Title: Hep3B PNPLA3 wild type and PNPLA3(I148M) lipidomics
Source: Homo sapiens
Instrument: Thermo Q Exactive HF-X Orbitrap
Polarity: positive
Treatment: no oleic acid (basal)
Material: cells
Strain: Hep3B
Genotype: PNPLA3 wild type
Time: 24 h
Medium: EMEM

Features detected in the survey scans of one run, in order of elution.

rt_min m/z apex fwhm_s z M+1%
19.60 891.6833 3.9e6 7 1 56
19.60 865.6683 3.0e6 4 1 59
19.60 900.7699 2.6e6 4 1 45
19.60 917.6982 2.2e6 8 1 74
19.60 599.5024 9.4e5 4 - -
19.60 928.7421 9.1e5 11 1 76
19.60 1479.0110 6.7e5 4 - -
19.60 204.0977 6.1e5 23 - -
19.60 812.7315 5.5e5 4 - -
19.62 952.7952 1.5e6 6 1 60
19.62 975.8084 7.0e5 11 - -
19.62 938.8156 6.0e5 6 - -
19.63 912.7998 9.0e5 7 1 70
19.63 290.2687 7.7e5 298 - -
19.63 391.2836 6.5e5 32 - -
19.63 1000.8208 5.0e5 9 - -
19.65 1647.4437 1.7e6 3 1 97
19.65 853.7193 1.5e6 6 - -
19.65 628.4988 1.0e6 45 - -
19.66 972.8003 5.7e6 12 - -
19.66 603.5338 2.5e6 6 - -
19.66 1673.4549 2.0e6 4 1 114
19.66 903.7825 1.5e6 4 - -
19.66 205.4318 9.7e5 7 - -
19.67 815.6520 6.5e6 9 1 62
19.67 1602.3783 5.7e6 8 1 128
19.67 934.7847 5.0e6 5 1 58
19.67 801.3084 4.3e6 4 - -
19.67 788.2176 4.0e6 4 - -
19.67 827.6554 3.3e6 11 - -
19.67 813.9078 3.3e6 12 - -
19.67 1628.3976 3.0e6 11 1 117
19.67 789.2046 2.3e6 9 - -
19.67 802.3275 2.1e6 7 - -
19.67 703.6544 1.2e6 27 - -
19.67 496.4208 1.1e6 78 - -
19.69 520.5083 4.9e6 5 - -
19.69 684.6112 2.1e6 126 - -
19.69 1618.3576 1.6e6 6 1 131
19.69 803.7103 1.3e6 9 1 74
19.70 1576.3631 6.2e6 6 1 111
19.70 1592.3400 2.0e6 6 - -
19.70 906.8475 1.4e6 6 - -
19.70 302.7902 1.4e6 8 - -
19.70 205.1806 1.3e6 12 - -
19.70 205.1860 1.3e6 11 - -
19.72 1550.3492 4.2e6 5 1 107
19.72 214.4236 3.3e6 5 - -
19.72 683.6564 1.8e6 164 - -
19.72 968.8827 1.5e6 35 - -
19.72 512.4155 1.1e6 420 - -
19.72 384.3254 1.1e6 76 - -
19.72 408.3678 7.5e5 37 - -
19.73 825.7362 3.0e6 5 - -
19.73 1525.3365 2.2e6 3 - -
19.73 1579.3801 1.4e6 4 - -
19.75 789.6358 3.3e6 5 - -
19.75 246.1010 1.3e6 20 - -
19.76 601.5183 3.6e6 5 1 47
19.76 700.6059 1.5e6 142 - -
19.76 843.6718 1.5e6 15 - -
19.76 1436.0407 7.4e5 8 - -
19.78 1649.4580 6.1e6 13 1 133
19.78 807.7264 1.5e6 5 - -
19.78 900.7386 8.9e5 9 - -
19.78 275.2769 7.5e5 11 - -
19.79 1675.4724 5.5e6 5 1 76
19.79 573.4871 5.3e6 6 1 46
19.79 1725.4884 2.1e6 6 1 139
19.79 952.7960 1.9e6 5 1 73
19.79 839.5956 1.8e6 6 - -
19.79 1680.4276 1.6e6 8 1 104
19.79 854.0043 1.6e6 5 - -
19.79 1705.4349 1.3e6 4 1 56
19.79 855.0188 1.2e6 5 - -
19.79 840.5862 1.1e6 5 - -
19.79 760.6728 8.6e5 11 - -
19.79 623.5029 7.7e5 5 - -
19.79 723.5114 6.7e5 12 - -
19.81 902.7794 5.3e6 11 1 55
19.81 1250.1345 2.7e6 5 1 110
19.81 917.6994 2.6e6 5 1 56
19.81 1024.8313 2.6e6 5 1 73
19.81 1699.4752 2.5e6 5 1 143
19.81 1654.4105 2.0e6 7 1 110
19.81 1673.4579 2.0e6 6 1 114
19.81 556.4411 1.4e6 19 - -
19.81 1752.5085 1.2e6 4 - -
19.81 747.6625 1.2e6 3 - -
19.81 1648.4456 9.8e5 5 - -
19.81 452.3939 7.4e5 7 - -
19.81 844.6724 6.2e5 8 - -
19.81 350.3260 5.3e5 6 - -
19.82 867.6834 4.8e6 12 1 67
19.82 1267.1609 2.9e6 5 1 101
19.82 891.6830 2.7e6 5 1 72
19.82 597.4868 1.9e6 7 - -
19.82 927.7853 1.8e6 4 - -
19.82 730.6594 1.2e6 62 - -
19.82 1027.9105 9.7e5 13 - -
